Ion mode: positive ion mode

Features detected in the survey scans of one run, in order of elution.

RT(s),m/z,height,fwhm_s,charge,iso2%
449,123.108,4.1e0,5,-,-
450,147.119,3.8e1,3,-,-
450,110.017,2.7e1,8,-,-
450,155.967,5.6e0,4,-,-
450,527.154,4.1e0,4,-,-
450,100.509,1.6e1,5,-,-
450,100.014,9.1e0,3,-,-
450,102.014,8.5e0,3,-,-
450,102.094,4.1e0,6,-,-
450,163.990,3.0e0,4,-,-
451,241.889,1.6e1,7,-,-
451,171.991,1.7e1,5,-,-
451,112.517,1.1e1,4,-,-
451,117.935,6.1e0,13,-,-
452,130.004,7.5e0,4,-,-
452,111.520,1.1e1,6,-,-
453,169.986,1.4e1,6,-,-
453,613.308,2.9e1,4,-,-
453,167.140,2.4e1,3,-,-
453,348.137,8.1e0,5,-,-
454,713.414,3.6e1,4,-,-
454,389.166,3.6e1,7,-,-
454,712.398,3.5e1,4,-,-
454,1097.557,3.2e1,3,-,-
454,768.323,2.1e1,6,-,-
454,710.402,1.6e1,5,-,-
454,100.512,1.5e1,6,-,-
454,214.159,1.1e1,8,-,-
454,196.610,7.1e0,3,-,-
454,362.291,3.8e1,6,-,-
455,389.172,2.7e1,7,-,-
455,147.120,1.9e1,4,-,-
455,107.085,1.2e1,3,-,-
456,109.099,7.0e0,5,-,-
456,183.126,5.1e0,5,-,-
457,111.517,1.4e1,2,-,-
457,114.972,1.2e1,10,-,-
457,143.961,1.8e1,6,-,-
458,348.277,2.1e1,3,-,-
458,112.522,6.1e0,6,-,-
